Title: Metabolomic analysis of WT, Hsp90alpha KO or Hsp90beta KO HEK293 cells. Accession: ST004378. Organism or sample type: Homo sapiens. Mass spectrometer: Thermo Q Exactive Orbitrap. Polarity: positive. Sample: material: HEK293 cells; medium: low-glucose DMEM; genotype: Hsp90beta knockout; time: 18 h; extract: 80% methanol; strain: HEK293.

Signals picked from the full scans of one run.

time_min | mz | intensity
11.95 | 750.663 | 1.3e5
11.95 | 178.053 | 8.1e4
11.95 | 202.123 | 6.0e4
11.95 | 320.075 | 5.0e4
11.95 | 249.098 | 4.9e4
11.95 | 136.048 | 4.5e4
11.95 | 337.079 | 4.5e4
11.97 | 216.014 | 2.2e5
11.97 | 639.629 | 1.1e5
11.97 | 756.138 | 9.0e4
11.97 | 861.656 | 5.8e4
11.97 | 202.107 | 4.6e4
11.97 | 211.962 | 4.1e4
11.97 | 212.073 | 3.6e4
11.99 | 656.096 | 2.6e5
11.99 | 475.075 | 2.5e5
11.99 | 956.184 | 1.7e5
11.99 | 606.144 | 9.2e4
11.99 | 165.006 | 7.7e4
11.99 | 956.685 | 7.7e4
11.99 | 247.047 | 4.4e4
11.99 | 93.903 | 4.1e4
12.01 | 343.112 | 3.9e5
12.01 | 745.147 | 2.5e5
12.01 | 257.042 | 2.2e5
12.01 | 950.668 | 2.0e5
12.01 | 850.665 | 1.9e5
12.01 | 325.102 | 1.6e5
12.01 | 70.456 | 1.5e5
12.01 | 739.632 | 1.4e5
12.01 | 123.979 | 1.2e5
12.01 | 325.043 | 1.2e5
12.01 | 184.048 | 1.0e5
12.01 | 845.650 | 9.5e4
12.01 | 686.111 | 8.8e4
12.01 | 239.031 | 7.7e4
12.01 | 750.623 | 7.3e4
12.01 | 271.116 | 6.8e4
12.01 | 961.658 | 6.5e4
12.01 | 70.455 | 5.6e4
